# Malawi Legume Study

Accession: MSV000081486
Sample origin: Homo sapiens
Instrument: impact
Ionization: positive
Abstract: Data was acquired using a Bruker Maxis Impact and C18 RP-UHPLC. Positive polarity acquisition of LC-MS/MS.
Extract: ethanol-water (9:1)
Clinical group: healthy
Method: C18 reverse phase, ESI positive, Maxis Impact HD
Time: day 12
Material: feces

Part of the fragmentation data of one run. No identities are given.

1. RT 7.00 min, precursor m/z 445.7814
peak	m/z (Th)	I
1	124.9987	0.22
2	135.1193	0.13
3	148.0695	0.13
4	184.0728	0.42
5	193.1738	0.13
6	218.9733	0.15
7	264.1180	0.13
8	290.8326	0.13
9	291.1664	0.80
10	292.1703	0.16
11	299.6711	0.36
12	300.1789	0.13
13	322.6900	0.13
14	359.2478	0.18
15	367.1934	1.00
16	368.1927	0.27
17	443.3454	0.36
18	445.7814	0.52

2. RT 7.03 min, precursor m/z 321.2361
peak	m/z (Th)	I
1	85.1033	0.04
2	121.0278	0.05
3	123.1142	0.07
4	125.1058	0.04
5	149.0946	0.04
6	177.0526	0.04
7	184.0716	0.04
8	185.1267	0.04
9	213.1491	0.05
10	230.1149	0.06
11	237.1015	0.03
12	248.1194	0.06
13	276.0107	0.04
14	277.2081	0.09
15	291.1746	0.10
16	319.2102	0.11
17	319.2617	0.07
18	321.2388	1.00

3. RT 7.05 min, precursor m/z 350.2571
peak	m/z (Th)	I
1	119.0896	0.12
2	122.0572	0.12
3	149.0147	0.11
4	154.9977	0.15
5	164.1023	0.11
6	173.0335	0.09
7	222.2016	0.10
8	228.1169	0.11
9	239.1783	0.11
10	239.2291	0.24
11	240.2272	0.10
12	273.1048	0.11
13	311.9969	0.10
14	327.1927	0.11
15	331.2224	0.14
16	348.2560	0.10
17	348.3242	1.00
18	350.2583	0.59

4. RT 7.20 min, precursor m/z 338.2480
peak	m/z (Th)	I
1	84.0841	0.40
2	100.9936	0.50
3	112.1189	0.42
4	115.1088	0.47
5	136.1174	0.52
6	139.1133	0.40
7	141.0860	0.40
8	185.0051	0.40
9	189.0052	0.73
10	203.0217	0.45
11	217.1285	0.40
12	225.0408	0.62
13	290.1645	0.42
14	295.1656	0.55
15	313.0646	0.45
16	320.1232	0.80
17	321.3072	0.47
18	336.3553	1.00

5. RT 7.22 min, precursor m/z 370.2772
peak	m/z (Th)	I
1	87.0300	0.12
2	95.0856	0.21
3	101.0317	0.10
4	107.0834	0.09
5	116.0676	0.14
6	135.1161	0.12
7	136.0649	0.11
8	179.0860	0.09
9	184.0712	0.10
10	197.1351	0.09
11	254.2899	0.13
12	266.2786	0.12
13	311.2944	0.18
14	324.3283	0.13
15	341.1782	0.10
16	345.2094	0.13
17	352.2930	0.09
18	370.2766	1.00

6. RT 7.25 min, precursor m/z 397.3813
peak	m/z (Th)	I
1	81.0715	0.16
2	85.0303	0.16
3	102.0585	0.11
4	121.1011	0.17
5	149.1344	0.15
6	161.1312	0.12
7	164.1534	0.12
8	191.0825	0.09
9	205.0746	0.12
10	243.2339	0.10
11	264.2594	0.10
12	341.2562	0.11
13	352.1819	0.14
14	379.8651	0.09
15	382.3751	0.11
16	395.2504	0.10
17	395.3691	0.11
18	397.3810	1.00

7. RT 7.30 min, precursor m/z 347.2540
peak	m/z (Th)	I
1	109.1034	0.01
2	118.0207	0.01
3	120.0790	0.01
4	131.0015	0.01
5	136.1031	0.02
6	173.0979	0.01
7	263.2457	0.02
8	274.0886	0.01
9	278.2212	0.02
10	302.2566	0.01
11	310.2643	0.01
12	319.2054	0.02
13	328.2467	0.02
14	329.2202	0.02
15	334.0098	0.01
16	344.1948	0.02
17	345.2622	0.08
18	347.2538	1.00

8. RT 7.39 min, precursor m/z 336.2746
peak	m/z (Th)	I
1	93.0549	0.30
2	109.1013	0.27
3	111.1134	0.23
4	112.9899	0.31
5	129.1041	0.20
6	135.0014	0.22
7	139.1143	0.47
8	186.9265	0.25
9	196.1382	0.59
10	224.1517	0.65
11	231.1365	0.23
12	294.9098	0.21
13	299.2250	0.40
14	306.2408	0.31
15	315.2293	0.37
16	317.2349	0.33
17	334.2203	0.33
18	336.2764	1.00

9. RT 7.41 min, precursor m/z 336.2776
peak	m/z (Th)	I
1	84.0195	0.17
2	93.0610	0.23
3	149.0114	0.18
4	155.1877	0.14
5	163.1521	0.17
6	178.1387	0.17
7	181.1544	0.15
8	186.8783	0.12
9	187.1356	0.22
10	196.1376	0.22
11	205.1491	0.19
12	215.1482	0.28
13	221.0912	0.13
14	261.2518	0.16
15	286.2318	0.12
16	317.2327	0.13
17	325.7076	0.12
18	336.2764	1.00

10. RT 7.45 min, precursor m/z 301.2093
peak	m/z (Th)	I
1	88.9702	0.01
2	89.0551	0.01
3	90.0631	0.02
4	95.0833	0.03
5	103.0769	0.01
6	201.1862	0.01
7	240.2334	0.04
8	241.2341	0.01
9	242.0545	0.01
10	257.2477	0.02
11	258.2489	0.14
12	259.2539	0.03
13	275.2579	0.02
14	276.2022	0.01
15	276.2601	0.03
16	277.2660	0.01
17	282.2713	0.02
18	301.2083	1.00

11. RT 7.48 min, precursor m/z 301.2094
peak	m/z (Th)	I
1	85.1024	0.02
2	90.0623	0.01
3	99.1187	0.01
4	104.0792	0.01
5	110.1042	0.01
6	136.1216	0.01
7	239.2346	0.02
8	240.2393	0.07
9	241.2426	0.02
10	257.2477	0.01
11	258.2492	0.25
12	259.2545	0.04
13	275.2516	0.01
14	276.2221	0.01
15	276.2591	0.10
16	277.2687	0.01
17	282.2847	0.02
18	301.2097	1.00

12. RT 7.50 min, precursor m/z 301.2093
peak	m/z (Th)	I
1	82.0779	0.02
2	85.1007	0.03
3	86.1058	0.03
4	95.0892	0.03
5	103.0774	0.02
6	139.1120	0.02
7	146.1252	0.02
8	198.0928	0.02
9	222.2315	0.03
10	240.2363	0.06
11	247.7387	0.03
12	257.2428	0.11
13	258.2476	0.24
14	259.2481	0.07
15	276.2616	0.22
16	277.2607	0.02
17	282.2587	0.02
18	301.2082	1.00

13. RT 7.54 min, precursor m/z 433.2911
peak	m/z (Th)	I
1	120.0788	0.11
2	121.0460	0.04
3	121.0836	0.08
4	161.1342	0.04
5	166.0813	0.12
6	167.0871	0.10
7	245.1485	0.05
8	249.1613	0.04
9	285.1823	0.04
10	362.3085	0.04
11	365.3014	0.07
12	387.2693	0.04
13	388.3345	0.04
14	416.7615	0.04
15	418.3696	0.05
16	431.3158	0.06
17	431.3542	0.06
18	433.2907	1.00

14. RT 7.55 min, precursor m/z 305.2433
peak	m/z (Th)	I
1	107.0699	0.04
2	127.0751	0.04
3	159.1108	0.04
4	162.1328	0.06
5	169.0648	0.04
6	181.0706	0.04
7	200.1115	0.04
8	212.2366	0.04
9	216.1088	0.06
10	247.2255	0.04
11	264.8723	0.04
12	289.2239	0.04
13	305.2423	1.00

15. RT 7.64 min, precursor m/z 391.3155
peak	m/z (Th)	I
1	98.9776	0.03
2	119.8473	0.06
3	123.1190	0.03
4	136.9279	0.03
5	245.1808	0.03
6	260.2415	0.04
7	261.2229	0.03
8	269.3023	0.03
9	271.9867	0.03
10	275.9596	0.04
11	348.2858	0.04
12	350.1780	0.04
13	374.3321	0.03
14	386.6800	0.03
15	389.2263	0.03
16	389.2971	0.21
17	389.3798	0.03
18	391.3157	1.00

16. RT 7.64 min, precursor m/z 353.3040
peak	m/z (Th)	I
1	81.0722	0.11
2	86.0639	0.07
3	117.0692	0.06
4	125.1330	0.12
5	177.1628	0.07
6	200.0959	0.05
7	224.1288	0.05
8	227.1370	0.05
9	240.1707	0.10
10	247.8877	0.06
11	285.1127	0.06
12	313.2852	0.12
13	331.2978	0.13
14	333.1990	0.06
15	349.3112	0.05
16	351.2018	0.08
17	351.2794	0.15
18	353.2990	1.00

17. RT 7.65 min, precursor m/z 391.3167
peak	m/z (Th)	I
1	109.0987	0.01
2	111.0436	0.01
3	122.0233	0.01
4	131.0470	0.01
5	145.0142	0.01
6	184.0725	0.01
7	207.0577	0.01
8	269.7991	0.02
9	299.1428	0.01
10	367.2621	0.01
11	374.2724	0.01
12	375.3621	0.02
13	376.2283	0.01
14	376.3966	0.01
15	383.4369	0.01
16	389.3034	0.04
17	389.3922	0.02
18	391.3167	1.00

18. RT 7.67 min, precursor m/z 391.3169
peak	m/z (Th)	I
1	75.0454	0.01
2	85.1027	0.01
3	109.1000	0.01
4	111.0416	0.01
5	121.0735	0.01
6	122.0255	0.03
7	123.1173	0.01
8	133.0646	0.01
9	140.1497	0.02
10	305.2458	0.02
11	349.3610	0.01
12	355.9977	0.01
13	359.1951	0.01
14	372.3039	0.01
15	388.8021	0.01
16	389.1392	0.01
17	389.2984	0.03
18	391.3172	1.00

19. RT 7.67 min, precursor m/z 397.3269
peak	m/z (Th)	I
1	83.0874	0.04
2	85.0291	0.07
3	98.9730	0.04
4	144.0880	0.04
5	159.0812	0.04
6	165.1145	0.05
7	199.1555	0.04
8	215.1774	0.07
9	276.1053	0.04
10	298.2579	0.04
11	299.0497	0.04
12	350.2685	0.04
13	364.3319	0.04
14	375.0097	0.05
15	395.1556	0.05
16	395.3599	0.07
17	395.8045	0.04
18	397.3285	1.00

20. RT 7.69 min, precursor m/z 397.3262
peak	m/z (Th)	I
1	83.0864	0.07
2	85.0114	0.12
3	93.0743	0.07
4	109.1013	0.09
5	111.1182	0.09
6	117.0440	0.08
7	118.0652	0.07
8	133.1118	0.09
9	139.9941	0.08
10	152.9976	0.07
11	337.2619	0.08
12	345.2301	0.08
13	364.4055	0.08
14	378.3115	0.08
15	395.2380	0.07
16	395.2800	0.07
17	395.3625	0.07
18	397.3249	1.00

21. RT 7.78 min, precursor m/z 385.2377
peak	m/z (Th)	I
1	83.0875	0.07
2	97.0637	0.06
3	97.1100	0.09
4	109.0959	0.12
5	119.0891	0.06
6	122.0233	0.08
7	124.0471	0.06
8	125.0967	0.05
9	139.0734	0.08
10	159.1127	0.08
11	163.1444	0.06
12	208.2099	0.05
13	236.9880	0.12
14	293.2906	0.10
15	327.2454	0.09
16	365.1431	0.07
17	373.6900	0.06
18	385.2347	1.00

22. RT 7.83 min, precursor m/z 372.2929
peak	m/z (Th)	I
1	78.0211	0.07
2	81.0718	0.09
3	83.0876	0.07
4	87.0093	0.09
5	145.1006	0.11
6	147.1226	0.08
7	183.1143	0.07
8	213.1624	0.13
9	233.0302	0.09
10	268.2977	0.22
11	326.2818	0.34
12	327.2903	0.11
13	337.3039	0.07
14	355.2631	0.73
15	359.7234	0.07
16	370.2764	0.17
17	370.3632	0.12
18	372.2886	1.00

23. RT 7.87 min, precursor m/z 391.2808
peak	m/z (Th)	I
1	98.9736	0.09
2	133.0994	0.09
3	143.0885	0.08
4	169.0989	0.09
5	195.1237	0.11
6	201.0005	0.10
7	227.1378	0.09
8	227.1821	0.09
9	245.0976	0.10
10	280.0079	0.12
11	295.2463	0.08
12	313.3172	0.10
13	339.3093	0.09
14	345.2620	0.10
15	355.2656	0.12
16	371.2057	0.13
17	389.2471	0.09
18	391.2793	1.00

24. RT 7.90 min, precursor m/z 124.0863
peak	m/z (Th)	I
1	115.9576	0.04
2	124.0860	1.00

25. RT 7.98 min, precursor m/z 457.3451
peak	m/z (Th)	I
1	140.1036	0.09
2	172.0805	0.08
3	177.1638	0.06
4	200.0731	0.05
5	240.2757	0.05
6	241.2666	0.08
7	255.2128	0.07
8	298.2563	0.24
9	299.2576	0.11
10	300.2550	0.06
11	313.2864	0.05
12	354.3356	0.07
13	416.3578	0.05
14	440.3288	0.05
15	441.2818	0.07
16	455.2928	0.05
17	455.3200	0.05
18	457.3434	1.00

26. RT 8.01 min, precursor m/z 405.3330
peak	m/z (Th)	I
1	85.0644	0.03
2	109.0756	0.02
3	136.1175	0.02
4	179.0867	0.03
5	185.1543	0.02
6	272.0872	0.02
7	305.2400	0.02
8	307.1089	0.02
9	336.3174	0.02
10	344.3093	0.03
11	360.3132	0.02
12	365.3040	0.03
13	367.1367	0.03
14	367.3141	0.03
15	385.3220	0.02
16	391.3450	0.03
17	403.3058	0.05
18	405.3326	1.00

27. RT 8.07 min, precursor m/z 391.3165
peak	m/z (Th)	I
1	85.0283	0.02
2	124.1111	0.02
3	131.0778	0.03
4	135.1135	0.02
5	139.1473	0.02
6	149.0288	0.02
7	165.1407	0.03
8	193.9003	0.02
9	275.2706	0.02
10	350.1717	0.02
11	350.2626	0.02
12	351.7003	0.02
13	353.2667	0.03
14	389.1675	0.02
15	389.3100	0.03
16	389.3589	0.03
17	389.3929	0.06
18	391.3161	1.00

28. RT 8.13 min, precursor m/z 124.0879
peak	m/z (Th)	I
1	83.0648	0.09
2	106.0653	0.05
3	114.9655	0.04
4	124.0869	1.00

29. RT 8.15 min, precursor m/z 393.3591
peak	m/z (Th)	I
1	83.0869	0.27
2	111.1211	0.05
3	121.0320	0.05
4	133.0763	0.05
5	137.1304	0.05
6	139.1530	0.04
7	149.0236	1.00
8	150.0263	0.19
9	167.0334	0.30
10	168.0397	0.06
11	171.1145	0.06
12	257.1531	0.05
13	309.2524	0.04
14	310.2589	0.06
15	379.3376	0.05
16	393.3562	0.13

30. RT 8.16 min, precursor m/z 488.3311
peak	m/z (Th)	I
1	85.1022	0.09
2	89.0613	0.09
3	90.9778	0.09
4	173.1295	0.07
5	217.0587	0.14
6	219.1719	0.09
7	313.2671	0.20
8	314.2579	0.08
9	321.0393	0.09
10	345.2844	0.10
11	397.2154	0.07
12	399.3189	0.07
13	400.3852	0.08
14	437.2494	0.10
15	485.4108	0.09
16	486.2938	0.09
17	486.3378	0.07
18	488.3349	1.00

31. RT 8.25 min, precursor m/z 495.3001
peak	m/z (Th)	I
1	104.1010	0.04
2	114.0429	0.04
3	149.1172	0.03
4	155.0014	0.03
5	185.0787	0.03
6	210.1497	0.03
7	220.1335	0.03
8	231.0737	0.04
9	326.2444	0.03
10	339.2843	0.04
11	340.2999	0.03
12	446.3883	0.03
13	454.3294	0.03
14	492.3413	0.04
15	492.4478	0.04
16	493.3776	0.07
17	493.4468	0.05
18	495.2992	1.00

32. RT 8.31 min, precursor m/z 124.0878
peak	m/z (Th)	I
1	107.0661	0.03
2	124.0866	1.00

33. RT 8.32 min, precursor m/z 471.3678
peak	m/z (Th)	I
1	97.0695	0.07
2	110.1041	0.07
3	159.0099	0.06
4	187.1449	0.09
5	204.9778	0.06
6	266.2791	0.09
7	268.3001	0.20
8	322.3209	0.05
9	326.2852	0.67
10	327.2933	0.13
11	354.1259	0.06
12	355.2818	0.06
13	368.3422	0.09
14	469.3415	0.08
15	469.3899	0.09
16	469.4289	0.08
17	469.5184	0.06
18	471.3613	1.00

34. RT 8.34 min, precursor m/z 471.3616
peak	m/z (Th)	I
1	121.0979	0.04
2	141.0695	0.06
3	157.0623	0.04
4	268.2983	0.07
5	307.7741	0.04
6	309.2518	0.04
7	312.3150	0.05
8	326.2848	0.27
9	327.2905	0.10
10	328.2753	0.05
11	354.2819	0.04
12	355.2643	0.04
13	368.3526	0.07
14	456.3443	0.05
15	469.2798	0.05
16	469.3490	0.06
17	469.4098	0.05
18	471.3612	1.00

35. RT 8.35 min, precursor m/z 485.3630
peak	m/z (Th)	I
1	79.0560	0.03
2	86.0993	0.06
3	147.0215	0.03
4	164.1145	0.03
5	165.1620	0.03
6	187.1506	0.03
7	313.2693	0.13
8	326.2879	0.18
9	327.2859	0.06
10	382.3703	0.06
11	411.3109	0.03
12	438.3336	0.06
13	464.4554	0.03
14	468.3596	0.04
15	482.3208	0.03
16	483.2821	0.03
17	483.4009	0.06
18	485.3607	1.00

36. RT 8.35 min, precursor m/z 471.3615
peak	m/z (Th)	I
1	139.1503	0.04
2	140.0634	0.05
3	155.0089	0.07
4	158.0551	0.07
5	162.0562	0.04
6	187.1057	0.04
7	232.8992	0.04
8	268.3097	0.13
9	283.2390	0.06
10	326.2820	0.29
11	327.2888	0.15
12	368.3538	0.06
13	370.3105	0.05
14	396.1909	0.07
15	396.7519	0.06
16	427.2886	0.05
17	469.3440	0.10
18	471.3588	1.00

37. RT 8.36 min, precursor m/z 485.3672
peak	m/z (Th)	I
1	85.0300	0.02
2	140.1051	0.04
3	172.0728	0.06
4	204.0291	0.02
5	268.3011	0.04
6	313.2620	0.07
7	326.2891	0.21
8	327.2871	0.03
9	328.2864	0.03
10	342.2018	0.03
11	354.2622	0.02
12	383.3741	0.03
13	438.3286	0.06
14	467.2688	0.03
15	469.3534	0.05
16	474.4148	0.02
17	483.3550	0.03
18	485.3658	1.00

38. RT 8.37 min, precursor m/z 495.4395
peak	m/z (Th)	I
1	104.1070	0.11
2	106.0555	0.13
3	109.1012	0.19
4	121.0993	0.11
5	129.0523	0.09
6	130.1120	0.10
7	184.0617	0.09
8	206.1145	0.18
9	210.1483	0.09
10	236.2369	0.10
11	240.2647	0.11
12	252.2595	0.10
13	264.2603	0.14
14	322.3471	0.11
15	492.3732	0.17
16	493.3982	0.12
17	493.4333	0.11
18	495.4375	1.00

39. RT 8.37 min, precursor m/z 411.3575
peak	m/z (Th)	I
1	83.0896	0.43
2	95.0898	0.57
3	107.0836	0.54
4	116.0486	0.40
5	117.0701	0.47
6	123.1159	0.64
7	137.1349	0.40
8	147.1199	0.63
9	151.0743	1.00
10	205.1219	0.47
11	206.1232	0.46
12	215.1742	0.46
13	218.1267	0.44
14	295.2456	0.41
15	367.8323	0.40
16	393.3446	0.56
17	396.4283	0.69
18	411.3525	0.86

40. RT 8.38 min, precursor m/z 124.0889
peak	m/z (Th)	I
1	83.0573	0.02
2	108.0601	0.02
3	124.0866	1.00

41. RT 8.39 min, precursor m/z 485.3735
peak	m/z (Th)	I
1	81.0726	0.04
2	85.0320	0.03
3	86.1024	0.03
4	140.0964	0.02
5	268.3012	0.07
6	276.8590	0.02
7	283.2477	0.03
8	309.2538	0.03
9	313.2706	0.05
10	314.8965	0.02
11	326.2864	0.16
12	327.2906	0.08
13	328.2866	0.03
14	382.3525	0.03
15	422.3423	0.03
16	482.4064	0.02
17	483.3416	0.06
18	485.3680	1.00

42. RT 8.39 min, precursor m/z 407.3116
peak	m/z (Th)	I
1	84.0818	0.07
2	91.9778	0.08
3	97.1006	0.11
4	107.0869	0.14
5	125.1310	0.08
6	139.0942	0.06
7	140.0689	0.12
8	191.1824	0.06
9	192.1798	0.08
10	229.2005	0.10
11	245.2278	0.06
12	360.3421	0.06
13	360.3730	0.06
14	386.7578	0.15
15	387.2832	0.07
16	405.2558	0.09
17	405.3511	0.09
18	407.3110	1.00

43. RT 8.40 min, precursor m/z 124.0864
peak	m/z (Th)	I
1	116.9717	0.02
2	124.0855	1.00

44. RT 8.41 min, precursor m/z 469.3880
peak	m/z (Th)	I
1	91.0394	0.07
2	99.1183	0.06
3	103.0365	0.05
4	116.0579	0.05
5	167.9485	0.05
6	217.0335	0.05
7	280.2559	0.06
8	294.2606	0.06
9	294.3057	0.07
10	326.2824	0.16
11	358.2657	0.05
12	425.3022	0.17
13	466.3309	0.05
14	466.3908	0.08
15	467.2746	0.06
16	467.3245	0.13
17	467.3738	0.12
18	469.3840	1.00

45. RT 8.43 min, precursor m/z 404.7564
peak	m/z (Th)	I
1	98.0623	0.39
2	134.0695	0.41
3	137.1339	0.39
4	142.1595	0.57
5	162.1255	0.47
6	200.1409	0.53
7	207.2050	0.39
8	265.2513	0.76
9	280.0077	0.41
10	359.7198	0.69
11	360.3185	0.47
12	363.3770	0.45
13	378.9996	0.51
14	385.7326	0.65
15	386.3336	0.53
16	386.7635	1.00
17	401.3297	0.43
18	403.1669	0.80

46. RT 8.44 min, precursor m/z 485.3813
peak	m/z (Th)	I
1	95.0855	0.05
2	110.0999	0.04
3	132.1002	0.05
4	155.0064	0.04
5	263.0837	0.07
6	268.2972	0.08
7	285.2411	0.05
8	313.2687	0.06
9	326.2433	0.05
10	326.2851	0.44
11	327.2877	0.09
12	328.2837	0.05
13	382.3648	0.10
14	383.3647	0.07
15	441.3057	0.06
16	468.3624	0.06
17	482.4367	0.05
18	485.3763	1.00

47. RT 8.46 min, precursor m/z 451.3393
peak	m/z (Th)	I
1	125.1332	0.09
2	153.1017	0.07
3	156.0496	0.14
4	184.0367	0.08
5	187.0325	0.15
6	194.1060	0.07
7	199.0520	0.52
8	201.0651	0.14
9	282.2751	0.08
10	354.3114	0.07
11	404.3510	0.30
12	405.3505	0.08
13	408.4246	0.07
14	413.2653	0.14
15	436.3825	0.11
16	449.3906	0.08
17	449.4615	0.07
18	451.3371	1.00

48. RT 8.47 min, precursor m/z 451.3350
peak	m/z (Th)	I
1	125.0719	0.04
2	139.0858	0.04
3	156.0470	0.06
4	167.0768	0.04
5	199.0130	0.05
6	199.0504	0.36
7	200.0552	0.07
8	201.0656	0.11
9	215.1822	0.05
10	268.3013	0.04
11	326.2865	0.07
12	404.3548	0.09
13	423.3464	0.04
14	431.3488	0.07
15	448.3215	0.04
16	449.1931	0.05
17	449.3669	0.05
18	451.3351	1.00

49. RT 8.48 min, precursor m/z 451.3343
peak	m/z (Th)	I
1	80.9491	0.09
2	85.1038	0.15
3	137.0724	0.09
4	137.1089	0.08
5	139.0329	0.08
6	199.0491	0.28
7	201.0631	0.12
8	310.3082	0.12
9	324.3208	0.08
10	326.2978	0.16
11	327.2953	0.13
12	404.3568	0.13
13	448.2693	0.08
14	449.1916	0.08
15	449.3743	0.12
16	449.4039	0.09
17	449.4481	0.08
18	451.3366	1.00

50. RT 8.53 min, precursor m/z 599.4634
peak	m/z (Th)	I
1	95.0884	0.01
2	109.1014	0.02
3	191.1785	0.01
4	230.1333	0.01
5	312.2078	0.01
6	319.2263	0.04
7	320.2363	0.02
8	321.2371	0.05
9	322.2310	0.01
10	341.3044	0.01
11	439.3717	0.02
12	467.3579	0.02
13	581.4672	0.02
14	596.6022	0.02
15	597.3364	0.01
16	597.4482	0.27
17	599.4636	1.00

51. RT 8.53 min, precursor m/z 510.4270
peak	m/z (Th)	I
1	86.0984	0.05
2	104.1034	0.05
3	133.1019	0.03
4	133.9744	0.03
5	140.0705	0.03
6	176.1394	0.04
7	180.1051	0.04
8	194.1162	0.13
9	195.0020	0.03
10	206.1142	0.08
11	339.2951	0.06
12	348.3561	0.03
13	352.2980	0.05
14	470.3728	0.05
15	507.3678	0.03
16	508.3409	0.03
17	508.4174	0.15
18	510.4301	1.00

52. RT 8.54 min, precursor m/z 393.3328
peak	m/z (Th)	I
1	79.0570	0.02
2	140.0680	0.03
3	147.0426	0.02
4	149.0220	0.12
5	150.0237	0.02
6	167.0284	0.08
7	181.1477	0.02
8	230.1254	0.03
9	252.2716	0.02
10	336.2277	0.03
11	337.0675	0.03
12	370.0660	0.02
13	377.3248	0.02
14	377.3713	0.02
15	379.3102	0.03
16	389.2235	0.02
17	391.3466	0.02
18	393.3312	1.00

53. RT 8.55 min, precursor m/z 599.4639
peak	m/z (Th)	I
1	104.1051	0.02
2	196.1695	0.02
3	279.2334	0.03
4	281.2495	0.02
5	302.2184	0.03
6	317.2112	0.05
7	318.2086	0.02
8	319.2214	0.12
9	320.2271	0.05
10	321.2369	0.10
11	486.2271	0.02
12	558.0455	0.02
13	581.4525	0.02
14	596.4187	0.03
15	596.5419	0.02
16	597.3859	0.04
17	597.4526	0.32
18	599.4644	1.00

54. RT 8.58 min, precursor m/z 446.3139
peak	m/z (Th)	I
1	121.1030	0.06
2	136.1228	0.06
3	139.1206	0.06
4	148.0402	0.09
5	149.0977	0.06
6	162.0898	0.06
7	177.1645	0.06
8	188.0399	0.09
9	227.1611	0.07
10	263.2037	0.07
11	403.3528	0.07
12	421.2080	0.09
13	435.8559	0.12
14	443.2944	0.12
15	444.3011	0.08
16	444.3364	0.18
17	444.3818	0.08
18	446.3127	1.00

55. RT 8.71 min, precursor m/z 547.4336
peak	m/z (Th)	I
1	104.1074	0.02
2	131.0461	0.02
3	161.1273	0.02
4	189.1656	0.02
5	219.1884	0.02
6	276.1564	0.02
7	295.2242	0.02
8	378.3388	0.02
9	405.2454	0.02
10	438.2366	0.02
11	471.9072	0.02
12	519.4246	0.02
13	544.3782	0.03
14	544.4381	0.02
15	545.3939	0.04
16	545.4320	0.04
17	545.4977	0.04
18	547.4332	1.00

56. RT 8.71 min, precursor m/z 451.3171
peak	m/z (Th)	I
1	83.0877	0.11
2	115.0754	0.13
3	123.1153	0.08
4	124.0770	0.12
5	161.1341	0.08
6	187.0348	0.85
7	200.2285	0.09
8	239.2060	0.08
9	246.2396	0.12
10	251.0557	0.11
11	319.6658	0.16
12	335.1484	0.09
13	404.3483	0.13
14	405.1969	0.10
15	436.4988	0.09
16	448.4388	0.10
17	449.2880	0.15
18	451.3182	1.00

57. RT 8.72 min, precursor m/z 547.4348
peak	m/z (Th)	I
1	97.0247	0.03
2	139.1073	0.06
3	158.1142	0.03
4	160.0412	0.05
5	168.0905	0.04
6	193.1593	0.04
7	211.0776	0.04
8	243.1142	0.03
9	298.3416	0.13
10	334.2401	0.04
11	344.2580	0.04
12	397.3519	0.06
13	422.3846	0.04
14	428.3886	0.05
15	504.4327	0.05
16	544.4188	0.10
17	545.4030	0.06
18	547.4344	1.00

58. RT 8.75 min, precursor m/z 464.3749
peak	m/z (Th)	I
1	146.0476	0.06
2	152.0753	0.09
3	157.0077	0.06
4	178.0826	0.05
5	180.1027	0.14
6	191.0914	0.09
7	247.1140	0.05
8	291.1770	0.06
9	350.3920	0.05
10	352.1445	0.05
11	362.4077	0.05
12	377.0713	0.07
13	416.3521	0.80
14	417.3564	0.18
15	418.3653	1.00
16	419.3687	0.50
17	462.3692	0.15
18	464.3699	0.62

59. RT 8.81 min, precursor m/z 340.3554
peak	m/z (Th)	I
1	85.1030	0.05
2	88.0771	0.05
3	100.0754	0.02
4	108.0850	0.02
5	110.0985	0.03
6	183.0622	0.03
7	197.0652	0.03
8	200.1982	0.02
9	238.1295	0.02
10	242.2432	0.02
11	254.2402	0.02
12	267.1204	0.02
13	275.2522	0.02
14	327.1232	0.02
15	338.1045	0.05
16	338.1411	0.02
17	338.3366	0.11
18	340.3545	1.00

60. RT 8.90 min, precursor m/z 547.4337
peak	m/z (Th)	I
1	149.1284	0.02
2	231.2059	0.02
3	264.2537	0.02
4	274.7721	0.03
5	298.3430	0.08
6	309.2275	0.03
7	319.2228	0.11
8	320.2264	0.05
9	321.2405	0.03
10	354.2846	0.02
11	393.9111	0.03
12	425.3640	0.02
13	484.8203	0.03
14	488.2944	0.03
15	544.5019	0.03
16	545.3754	0.05
17	545.4398	0.03
18	547.4313	1.00

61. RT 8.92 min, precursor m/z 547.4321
peak	m/z (Th)	I
1	95.0861	0.07
2	97.0279	0.05
3	229.0696	0.05
4	233.0913	0.06
5	265.1836	0.05
6	268.1738	0.06
7	277.2051	0.07
8	296.2188	0.08
9	298.3739	0.05
10	319.2255	0.16
11	320.2155	0.10
12	444.2611	0.06
13	520.4222	0.06
14	544.3156	0.05
15	545.3528	0.09
16	545.4074	0.11
17	545.4579	0.08
18	547.4337	1.00

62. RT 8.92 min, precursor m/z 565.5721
peak	m/z (Th)	I
1	81.0717	0.08
2	149.1241	0.08
3	281.2940	0.11
4	282.2774	0.98
5	283.2799	0.14
6	285.2452	0.26
7	291.1939	0.08
8	299.3052	0.19
9	309.3226	0.12
10	310.3085	0.91
11	311.3100	0.39
12	313.2717	0.25
13	327.3387	0.22
14	339.2886	0.19
15	504.2532	0.11
16	549.4888	0.26
17	550.4832	0.11
18	565.5658	1.00

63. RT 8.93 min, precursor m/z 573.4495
peak	m/z (Th)	I
1	109.1423	0.02
2	164.0083	0.02
3	236.2348	0.03
4	261.2136	0.02
5	263.2432	0.02
6	271.2279	0.03
7	293.2063	0.09
8	295.2227	0.04
9	315.1982	0.04
10	321.2341	0.08
11	323.2605	0.03
12	324.2613	0.02
13	383.7995	0.03
14	387.7018	0.03
15	432.3856	0.03
16	542.0095	0.03
17	571.4254	0.05
18	573.4470	1.00

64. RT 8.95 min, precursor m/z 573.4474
peak	m/z (Th)	I
1	153.1240	0.04
2	271.2242	0.04
3	273.2441	0.03
4	277.2192	0.08
5	280.2519	0.04
6	293.2047	0.47
7	295.2255	0.11
8	299.2547	0.08
9	313.3308	0.03
10	321.2407	0.27
11	322.2453	0.04
12	323.2472	0.04
13	536.5009	0.03
14	554.4891	0.03
15	558.4736	0.05
16	570.4601	0.04
17	571.4330	0.03
18	573.4457	1.00

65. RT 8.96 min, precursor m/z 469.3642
peak	m/z (Th)	I
1	81.0733	0.03
2	120.0684	0.06
3	142.1072	0.03
4	259.0485	0.03
5	261.9323	0.05
6	293.1720	0.03
7	382.1312	0.04
8	413.2921	0.04
9	425.2000	0.03
10	445.4229	0.03
11	465.4129	0.03
12	466.2258	0.04
13	466.3885	0.06
14	467.3716	0.06
15	467.4136	0.03
16	467.4498	0.03
17	467.8207	0.07
18	469.3643	1.00

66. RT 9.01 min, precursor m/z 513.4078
peak	m/z (Th)	I
1	86.0981	0.10
2	132.1055	0.11
3	172.0779	0.22
4	206.1149	0.07
5	256.2574	0.08
6	285.2390	0.11
7	286.2444	0.07
8	296.3338	0.20
9	337.2946	0.07
10	354.3191	0.44
11	355.3163	0.17
12	410.3840	0.15
13	495.4438	0.18
14	510.3845	0.14
15	510.4314	0.34
16	511.3790	0.08
17	511.4339	0.21
18	513.4086	1.00

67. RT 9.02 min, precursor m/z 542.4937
peak	m/z (Th)	I
1	229.1368	0.07
2	252.2640	0.13
3	262.2487	1.00
4	263.2536	0.09
5	271.2846	0.07
6	278.0179	0.09
7	280.2614	0.21
8	346.2773	0.08
9	373.2992	0.07
10	404.2082	0.07
11	494.4197	0.07
12	524.4911	0.23
13	525.4904	0.13
14	539.4404	0.34
15	540.4080	0.11
16	540.4385	0.09
17	540.5367	0.30
18	542.4910	0.89

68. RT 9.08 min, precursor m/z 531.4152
peak	m/z (Th)	I
1	101.0714	1.00
2	109.1012	0.05
3	280.2596	0.05
4	431.3469	0.13
5	432.3575	0.05
6	528.4988	0.07

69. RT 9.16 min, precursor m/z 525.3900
peak	m/z (Th)	I
1	104.1077	0.03
2	125.0030	0.04
3	175.1202	0.04
4	184.0683	0.05
5	190.9040	0.04
6	210.1474	0.04
7	245.1476	0.26
8	246.1478	0.04
9	286.1684	0.03
10	325.1469	0.05
11	325.2086	0.57
12	326.2102	0.09
13	346.3595	0.03
14	410.3934	0.04
15	483.3341	0.04
16	522.5927	0.17
17	523.6147	0.08
18	525.3907	1.00

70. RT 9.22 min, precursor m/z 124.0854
peak	m/z (Th)	I
1	83.0598	0.01
2	124.0861	1.00

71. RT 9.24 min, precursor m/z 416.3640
peak	m/z (Th)	I
1	123.0829	0.04
2	137.0591	0.03
3	150.0639	0.16
4	151.0744	0.76
5	161.0974	0.04
6	171.0419	0.04
7	176.1183	0.03
8	177.0897	0.07
9	178.0996	0.04
10	191.1047	0.24
11	205.1203	0.08
12	248.1817	0.03
13	296.3309	0.03
14	414.2632	0.04
15	414.3212	0.04
16	414.3992	0.03
17	414.4339	0.04
18	416.3637	1.00

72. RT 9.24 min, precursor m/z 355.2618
peak	m/z (Th)	I
1	84.0811	0.06
2	97.1007	0.05
3	106.9915	0.05
4	107.0844	0.07
5	143.0861	0.08
6	159.1145	0.07
7	167.1059	0.10
8	173.1328	0.10
9	174.1333	0.05
10	185.1313	0.06
11	221.1401	0.05
12	227.1841	0.07
13	233.1546	0.05
14	259.1678	0.07
15	287.1973	0.05
16	353.1650	0.06
17	353.3710	0.05
18	355.2623	1.00

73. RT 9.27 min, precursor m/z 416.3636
peak	m/z (Th)	I
1	122.0730	0.02
2	123.0796	0.03
3	150.0662	0.06
4	151.0746	0.48
5	152.0801	0.08
6	164.0789	0.02
7	177.0908	0.02
8	191.1065	0.12
9	205.1189	0.02
10	414.3344	0.05
11	416.3641	1.00

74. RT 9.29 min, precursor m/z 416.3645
peak	m/z (Th)	I
1	82.9519	0.05
2	137.0673	0.04
3	145.1009	0.04
4	150.0663	0.11
5	151.0757	0.73
6	152.0801	0.08
7	155.1749	0.03
8	163.0723	0.06
9	163.1113	0.04
10	191.1037	0.27
11	192.1125	0.04
12	205.1237	0.07
13	206.1263	0.05
14	221.2191	0.04
15	235.2436	0.04
16	414.2717	0.08
17	414.3411	0.10
18	416.3629	1.00
